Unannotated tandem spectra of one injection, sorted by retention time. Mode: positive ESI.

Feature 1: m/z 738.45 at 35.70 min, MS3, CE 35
# m/z (Th) | Intensity
376.0519 | 78
649.5455 | 62
705.7714 | 100
724.9772 | 90

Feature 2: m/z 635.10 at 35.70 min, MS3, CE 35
# m/z (Th) | Intensity
257.4239 | 34
303.1545 | 10
360.3881 | 17
505.2552 | 24
576.1871 | 46
598.9177 | 100
603.3519 | 11
616.4922 | 14
618.1150 | 17
626.3058 | 21

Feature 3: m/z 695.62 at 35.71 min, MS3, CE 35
# m/z (Th) | Intensity
501.5106 | 4
508.5103 | 4
564.8203 | 6
565.4995 | 19
566.1876 | 4
629.1873 | 11
630.4968 | 20
638.2079 | 100
651.4727 | 5
665.5964 | 13
668.5674 | 5
678.6429 | 13
686.8287 | 26

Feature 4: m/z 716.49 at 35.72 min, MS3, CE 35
# m/z (Th) | Intensity
552.1718 | 12
563.4950 | 12
573.0868 | 13
597.4713 | 21
637.9947 | 41
638.7641 | 10
639.4103 | 16
642.6871 | 46
674.6603 | 40
692.2624 | 39
693.2371 | 64
694.2232 | 32
695.0095 | 15
703.8318 | 13
707.4097 | 100

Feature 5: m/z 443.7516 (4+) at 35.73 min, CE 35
# m/z (Th) | Intensity
347.8020 | 32
352.9521 | 30
366.9186 | 19
472.5874 | 13
521.0334 | 100
521.9789 | 10
732.5261 | 5

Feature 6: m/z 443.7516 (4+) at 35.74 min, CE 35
# m/z (Th) | Intensity
347.7697 | 33
352.9045 | 32
366.9341 | 21
472.5398 | 12
521.0722 | 100
521.9765 | 7
732.5516 | 5

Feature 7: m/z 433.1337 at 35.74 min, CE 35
# m/z (Th) | Intensity
127.0241 | 100
128.0192 | 15
144.8700 | 7
162.8391 | 8
209.0957 | 6
271.0582 | 6
288.8668 | 17
289.7860 | 8
305.0253 | 4
306.9739 | 22
397.2540 | 5
398.2354 | 5
414.9948 | 5
416.2501 | 8
423.9603 | 5

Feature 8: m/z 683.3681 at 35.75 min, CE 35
# m/z (Th) | Intensity
337.0709 | 6
355.2202 | 6
409.1937 | 5
426.3437 | 7
436.2585 | 20
454.2267 | 100
539.3456 | 9
550.3366 | 29
551.3073 | 52
568.3149 | 91
666.2382 | 15

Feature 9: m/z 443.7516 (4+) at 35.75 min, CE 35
# m/z (Th) | Intensity
347.8042 | 26
352.9620 | 37
366.7333 | 16
367.4147 | 7
472.5134 | 13
521.0615 | 100
522.0219 | 9
732.4938 | 6

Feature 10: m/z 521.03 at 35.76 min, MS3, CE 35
# m/z (Th) | Intensity
415.0569 | 24
423.8010 | 5
454.9790 | 6
463.2604 | 6
472.5237 | 100
473.4705 | 8
476.4205 | 9
477.3505 | 6
485.5245 | 35
502.5197 | 4
503.7592 | 4
512.1349 | 23
513.0848 | 6

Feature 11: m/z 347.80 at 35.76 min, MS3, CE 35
# m/z (Th) | Intensity
226.2214 | 5
243.4619 | 8
246.1638 | 5
258.1319 | 5
277.3065 | 5
293.2531 | 7
295.2391 | 83
296.2853 | 22
312.0355 | 7
315.2793 | 45
318.1103 | 5
324.1846 | 98
324.8177 | 4
335.9466 | 29
337.5536 | 15
341.8207 | 100

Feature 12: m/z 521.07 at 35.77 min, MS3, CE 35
# m/z (Th) | Intensity
415.1251 | 35
415.8235 | 6
423.8723 | 8
452.3564 | 6
454.9283 | 5
463.7487 | 9
472.5099 | 100
473.4645 | 7
476.3846 | 8
477.2148 | 7
485.4184 | 32
486.0512 | 10
512.1162 | 30

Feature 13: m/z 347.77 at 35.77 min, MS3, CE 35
# m/z (Th) | Intensity
246.9187 | 14
269.0263 | 14
277.7231 | 5
286.8639 | 10
295.3443 | 83
315.4386 | 26
316.9543 | 8
318.7605 | 19
324.0254 | 15
336.0341 | 24
341.6673 | 100

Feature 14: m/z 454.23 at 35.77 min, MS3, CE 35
# m/z (Th) | Intensity
224.0414 | 14
337.0760 | 38
355.1429 | 35
408.4092 | 17
409.1940 | 24
426.2915 | 62
436.2173 | 100

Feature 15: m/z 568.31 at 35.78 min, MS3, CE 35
# m/z (Th) | Intensity
337.2866 | 8
367.2781 | 6
385.1595 | 14
426.2934 | 4
427.2275 | 6
436.1956 | 8
452.2270 | 8
506.2998 | 10
523.1511 | 11
533.2746 | 28
540.5056 | 8
550.3755 | 100
551.2753 | 90

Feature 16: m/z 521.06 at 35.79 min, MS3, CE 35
# m/z (Th) | Intensity
415.1115 | 25
423.9014 | 4
452.3117 | 5
463.6422 | 7
467.7255 | 6
472.5631 | 100
476.5724 | 10
477.4158 | 8
485.4465 | 24
486.2484 | 6
512.1058 | 30
512.9127 | 6

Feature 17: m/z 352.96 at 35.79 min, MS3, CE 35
# m/z (Th) | Intensity
217.0616 | 8
245.0872 | 20
261.1493 | 9
270.6824 | 18
271.3234 | 7
303.3712 | 5
330.4426 | 98
344.2826 | 100
344.9266 | 14

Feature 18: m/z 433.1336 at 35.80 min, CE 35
# m/z (Th) | Intensity
126.9032 | 100
144.8423 | 12
162.8176 | 15
270.8763 | 17
288.9908 | 33
306.9842 | 18
397.0944 | 5
415.0716 | 6

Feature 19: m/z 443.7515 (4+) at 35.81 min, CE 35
# m/z (Th) | Intensity
347.7529 | 26
352.9304 | 35
366.8556 | 21
472.4918 | 14
521.0649 | 100
521.9185 | 5
732.5604 | 6

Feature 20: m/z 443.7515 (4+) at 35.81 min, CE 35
# m/z (Th) | Intensity
347.7202 | 46
352.9379 | 45
366.8939 | 34
472.4652 | 13
473.0782 | 7
512.1118 | 5
520.9023 | 100
521.5327 | 61
570.5926 | 4
732.4836 | 10

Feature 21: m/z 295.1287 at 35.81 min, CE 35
# m/z (Th) | Intensity
119.9498 | 14
165.9960 | 100
278.2079 | 10

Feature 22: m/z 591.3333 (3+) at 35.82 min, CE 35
# m/z (Th) | Intensity
510.2466 | 14
521.0389 | 100
559.2349 | 5
562.6929 | 10
568.0643 | 4
570.5701 | 19
626.8954 | 14
627.4962 | 10
700.6457 | 51
701.5759 | 5
732.4660 | 15
733.4687 | 4
764.8073 | 23
1040.6310 | 9

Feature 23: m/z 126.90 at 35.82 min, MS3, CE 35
# m/z (Th) | Intensity
96.9492 | 100

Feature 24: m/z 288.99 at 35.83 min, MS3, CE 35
# m/z (Th) | Intensity
127.1455 | 100
145.0489 | 26
162.6794 | 19
186.7117 | 73
253.0273 | 10
271.2150 | 28

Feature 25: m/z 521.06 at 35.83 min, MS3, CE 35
# m/z (Th) | Intensity
415.1160 | 22
415.8397 | 8
423.9122 | 8
437.2055 | 6
455.0593 | 9
464.0097 | 14
467.7611 | 7
472.5308 | 100
473.5094 | 6
476.5201 | 9
485.3328 | 33
485.9337 | 12
512.1418 | 34
512.9765 | 4

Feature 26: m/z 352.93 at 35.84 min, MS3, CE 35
# m/z (Th) | Intensity
217.1214 | 9
245.1093 | 10
270.8518 | 18
303.3035 | 5
303.9859 | 5
330.4175 | 64
344.4234 | 100

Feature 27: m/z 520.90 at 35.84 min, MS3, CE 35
# m/z (Th) | Intensity
323.1993 | 4
406.3810 | 4
415.0478 | 22
415.9415 | 6
424.0078 | 6
452.3760 | 4
454.9973 | 13
463.5132 | 5
464.2607 | 5
467.3851 | 7
472.4893 | 100
476.3839 | 10
477.5530 | 10
485.5081 | 52
512.0632 | 27
513.0345 | 6

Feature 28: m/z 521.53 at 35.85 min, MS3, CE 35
# m/z (Th) | Intensity
415.0451 | 27
415.8262 | 7
423.9500 | 6
452.4178 | 5
454.9867 | 4
463.6294 | 4
467.5602 | 6
472.5281 | 100
473.4857 | 8
476.5258 | 13
477.3483 | 5
485.3781 | 20
486.0170 | 16
512.1566 | 31
513.0444 | 7

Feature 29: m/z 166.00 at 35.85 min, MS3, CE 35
# m/z (Th) | Intensity
119.9466 | 100
148.9166 | 10

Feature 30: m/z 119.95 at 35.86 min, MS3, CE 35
# m/z (Th) | Intensity
92.8107 | 100

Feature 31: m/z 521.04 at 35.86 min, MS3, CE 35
# m/z (Th) | Intensity
414.7653 | 12
415.5085 | 16
452.3616 | 4
467.4285 | 5
472.4979 | 100
476.8344 | 8
485.4545 | 23
502.4156 | 19
512.0716 | 29

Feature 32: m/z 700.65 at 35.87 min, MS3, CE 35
# m/z (Th) | Intensity
521.0074 | 100
521.9129 | 5
570.5651 | 10

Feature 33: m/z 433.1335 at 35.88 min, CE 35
# m/z (Th) | Intensity
126.9105 | 100
144.9031 | 8
162.8654 | 11
270.9023 | 14
289.0941 | 20
306.9840 | 27
397.1521 | 5
415.2257 | 7

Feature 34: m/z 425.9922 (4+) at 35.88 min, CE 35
# m/z (Th) | Intensity
324.1260 | 30
352.8004 | 23
353.5207 | 12
366.8958 | 28
437.0067 | 9
485.5539 | 100
486.4534 | 10
535.1686 | 7

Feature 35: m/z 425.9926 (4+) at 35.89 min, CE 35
# m/z (Th) | Intensity
324.0957 | 26
352.9412 | 37
366.7957 | 23
367.4958 | 5
436.9724 | 8
485.5277 | 100
486.4151 | 5
535.5868 | 5
732.5491 | 5

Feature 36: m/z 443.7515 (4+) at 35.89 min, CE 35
# m/z (Th) | Intensity
347.7366 | 29
352.9099 | 29
366.7221 | 17
367.4321 | 6
472.3620 | 8
473.0786 | 5
521.0510 | 100
521.9595 | 5
732.4208 | 5

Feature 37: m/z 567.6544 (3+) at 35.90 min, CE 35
# m/z (Th) | Intensity
485.5325 | 100
486.5007 | 9
534.8697 | 10
535.4915 | 7
538.9384 | 7
591.5526 | 12
647.5290 | 5
665.1306 | 48
729.1877 | 30
730.2068 | 4
732.4443 | 21
733.5469 | 8
872.5966 | 8
969.6484 | 8

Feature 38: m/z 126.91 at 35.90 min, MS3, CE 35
# m/z (Th) | Intensity
98.9859 | 100

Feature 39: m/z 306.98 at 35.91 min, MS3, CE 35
# m/z (Th) | Intensity
108.8299 | 19
126.8659 | 47
144.8242 | 37
187.2649 | 59
252.9037 | 19
271.0174 | 32
288.9051 | 100

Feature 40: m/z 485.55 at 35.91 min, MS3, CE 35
# m/z (Th) | Intensity
175.0849 | 9
379.5583 | 24
380.4458 | 7
388.4247 | 7
419.3622 | 5
436.7901 | 100
437.4789 | 45
441.8105 | 10
455.3472 | 5
476.5924 | 30

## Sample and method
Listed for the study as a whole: food metagenome, blank sample
Mass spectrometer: LTQ-FT (Thermo Fisher Scientific)
This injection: organism: food metagenome; food: Tofu
Data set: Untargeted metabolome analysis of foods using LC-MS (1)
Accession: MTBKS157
